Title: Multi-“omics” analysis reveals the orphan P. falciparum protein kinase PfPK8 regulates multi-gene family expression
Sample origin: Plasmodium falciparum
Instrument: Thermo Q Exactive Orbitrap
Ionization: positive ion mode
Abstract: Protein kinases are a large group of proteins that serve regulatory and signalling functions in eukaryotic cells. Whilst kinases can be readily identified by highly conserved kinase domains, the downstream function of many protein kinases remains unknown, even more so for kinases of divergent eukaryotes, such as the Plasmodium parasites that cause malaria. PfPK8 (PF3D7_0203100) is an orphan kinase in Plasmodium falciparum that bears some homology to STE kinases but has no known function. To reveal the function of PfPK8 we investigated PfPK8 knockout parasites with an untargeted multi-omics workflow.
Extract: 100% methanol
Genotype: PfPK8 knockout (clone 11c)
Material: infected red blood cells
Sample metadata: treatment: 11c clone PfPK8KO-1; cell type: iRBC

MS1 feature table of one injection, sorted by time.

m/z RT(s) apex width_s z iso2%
293.136 718 1.8e5 25 - -
249.096 718 1.6e5 13 - -
344.134 718 1.5e5 19 - -
104.071 718 1.1e6 109 - -
207.097 718 9.1e5 17 - -
380.112 718 4.5e5 16 - -
246.134 718 2.8e5 49 - -
217.069 718 2.4e5 35 - -
100.112 718 1.9e5 10 - -
402.093 718 1.9e5 15 - -
334.186 718 1.4e5 17 - -
235.172 719 1.8e5 7 - -
258.181 719 1.7e5 20 - -
397.207 719 1.4e5 15 - -
349.135 719 1.4e5 25 - -
149.023 720 1.5e6 118 1 -
340.304 720 5.7e5 18 2 -
234.077 720 5.2e5 58 - -
340.204 720 3.2e5 15 - -
453.411 720 2.1e5 17 - -
212.068 720 1.8e5 15 - -
302.565 720 1.6e5 18 - -
339.754 720 1.4e5 11 - -
110.071 720 1.2e5 21 - -
85.064 720 1.2e5 44 - -
138.055 720 1.2e5 37 - -
380.148 722 1.7e5 11 - -
114.091 722 1.5e5 50 - -
329.041 722 1.4e5 33 - -
216.179 722 1.3e5 14 - -
186.136 722 1.3e5 16 - -
162.076 722 1.3e5 8 - -
304.175 722 1.2e5 28 - -
362.085 723 1.9e5 12 - -
361.171 725 3.0e5 18 - -
300.203 725 2.8e5 16 - -
396.706 725 2.6e5 13 - -
290.052 725 1.5e5 20 - -
147.076 727 7.1e5 15 - -
167.034 727 3.3e5 52 - -
205.069 727 2.7e5 49 - -
204.087 727 2.0e5 42 - -
169.058 727 1.8e5 13 - -
351.250 727 1.6e5 22 - -
810.133 728 7.1e5 13 1 13
297.120 728 3.2e5 14 1 -
177.091 728 1.7e5 22 - -
832.114 728 1.6e5 14 - -
449.689 729 1.5e5 17 - -
405.570 730 4.6e5 11 2 -
152.070 730 2.5e5 7 - -
289.049 732 9.4e5 40 - -
506.225 732 4.2e5 16 1 -
174.039 732 2.6e5 9 - -
189.123 732 1.2e5 15 - -
100.112 732 1.8e5 9 - -
190.013 732 1.6e5 9 - -
472.276 732 1.5e5 14 - -
718.020 732 1.3e5 10 - -
340.327 732 1.3e5 20 - -
270.145 733 4.1e5 28 - -
303.106 733 2.6e5 9 - -
218.113 734 3.5e5 14 - -
135.030 734 1.3e5 12 - -
340.217 735 4.6e5 13 2 -
340.315 735 2.6e5 28 - -
212.074 735 2.4e5 12 - -
247.129 736 1.0e6 14 - -
153.054 736 4.2e5 13 - -
274.092 736 2.5e5 18 - -
407.123 736 1.2e5 10 - -
472.241 737 1.3e5 9 - -
281.136 738 1.5e6 10 1 -
644.361 738 5.5e5 13 1 -
243.109 738 3.8e5 14 - -
269.136 738 2.5e5 13 - -
348.774 738 1.6e5 26 - -
320.091 738 1.3e5 13 - -
389.238 738 1.3e5 10 - -
130.078 739 8.7e5 8 - -
340.304 739 4.6e5 47 - -
340.225 739 3.7e5 9 - -
111.044 739 3.5e5 27 - -
152.046 739 2.9e5 13 - -
402.144 739 2.8e5 11 1 -
391.182 739 2.5e5 14 - -
288.203 739 2.2e5 17 - -
212.078 739 2.1e5 9 - -
368.185 739 1.5e5 11 - -
302.565 739 1.4e5 8 - -
341.175 740 2.6e5 12 - -
227.103 740 1.7e5 45 - -
194.085 740 1.5e5 9 - -
278.123 741 1.1e6 14 1 -
152.067 741 3.0e5 19 - -
376.137 741 2.6e5 9 - -
230.066 741 2.2e5 12 - -
131.084 741 2.0e5 12 - -
322.685 741 1.3e5 5 - -
301.151 742 9.5e5 14 1 -
340.805 742 1.9e5 20 - -
453.412 742 1.8e5 8 - -
556.236 742 1.7e5 9 - -
260.113 742 1.5e5 12 - -
872.074 742 1.4e5 3 - -
130.073 743 5.1e5 7 - -
152.069 743 3.8e5 8 - -
300.130 744 2.4e5 14 - -
163.060 745 3.5e5 14 - -
346.054 745 1.6e5 12 - -
177.087 745 1.4e5 6 - -
118.094 746 1.5e6 5 - -
118.076 746 1.1e6 6 - -
428.178 746 6.7e5 14 1 -
633.262 746 3.3e5 14 - -
260.197 746 2.6e5 24 - -
212.068 746 1.9e5 9 - -
198.097 746 1.7e5 16 - -
269.040 746 1.4e5 8 - -
143.045 746 1.3e5 15 - -
364.136 747 5.2e5 11 - -
120.090 747 2.9e5 11 - -
130.101 747 2.5e5 11 - -
298.150 747 2.0e5 9 - -
312.165 747 1.7e5 8 - -
300.166 747 1.4e5 8 - -
118.053 748 2.0e5 10 - -
132.065 748 1.9e5 6 - -
206.139 748 1.3e5 8 - -
235.165 749 9.7e5 8 - -
304.150 749 3.0e5 11 - -
212.074 749 2.5e5 5 - -
257.149 749 2.1e5 10 - -
198.089 749 2.0e5 13 - -
291.119 749 1.8e5 11 - -
101.060 749 1.4e5 8 - -
140.068 750 8.0e5 10 - -
344.091 750 7.9e5 13 1 -
244.129 750 7.8e5 13 1 -
234.108 750 6.5e5 23 - -
574.095 750 3.4e5 14 1 -
162.050 750 2.7e5 10 - -
119.083 750 2.3e5 10 - -
437.133 750 1.7e5 11 - -
114.091 750 1.4e5 16 - -
227.114 751 2.2e5 18 - -
284.133 751 1.7e5 10 - -
135.113 751 1.5e5 8 - -
118.104 751 2.0e5 7 - -
118.075 752 8.7e5 5 - -
370.172 752 2.0e5 12 - -
240.109 752 1.7e5 10 - -
342.260 752 1.3e5 10 - -
118.078 753 1.3e6 13 - -
212.113 753 8.8e5 66 - -
201.016 753 2.1e5 14 - -
458.187 753 2.0e5 12 - -
391.053 753 1.6e5 21 - -
496.204 753 1.6e5 12 - -
213.160 753 1.5e5 6 - -
118.099 754 4.8e5 10 - -
212.074 754 2.6e5 7 - -
453.276 754 1.5e5 12 - -
318.130 755 6.4e5 12 1 -
716.065 755 3.3e5 21 - -
440.143 755 1.3e5 9 - -
129.055 756 1.3e5 8 - -
118.095 757 4.3e5 3 - -
147.076 757 3.7e5 17 - -
177.044 757 1.5e5 10 - -
136.062 757 1.2e5 10 - -
554.056 758 3.5e5 17 - -
712.068 759 5.2e5 20 - -
875.071 760 2.3e5 19 - -
116.056 761 4.7e5 7 - -
499.056 761 4.0e5 19 - -
340.047 761 3.3e5 22 - -
1194.090 761 2.9e5 15 - -
721.054 761 2.9e5 19 - -
1196.087 761 2.9e5 15 - -
1192.090 761 2.4e5 15 1 -
393.050 761 1.7e5 19 - -
872.076 761 1.7e5 16 - -
285.047 761 1.6e5 14 - -
323.064 762 1.2e6 13 1 -
446.053 762 4.2e5 21 - -
707.075 762 3.6e5 23 - -
501.053 762 3.2e5 21 - -
448.050 762 2.7e5 16 - -
345.046 762 2.3e5 18 - -
300.156 762 2.2e5 15 - -
1190.093 762 2.1e5 11 - -
551.061 762 2.0e5 14 - -
349.766 762 2.0e5 7 - -
503.052 762 1.7e5 13 - -
495.063 762 1.6e5 6 - -
179.041 762 1.5e5 17 - -
871.076 762 1.4e5 13 - -
530.252 762 1.3e5 9 2 -
660.063 762 1.3e5 15 - -
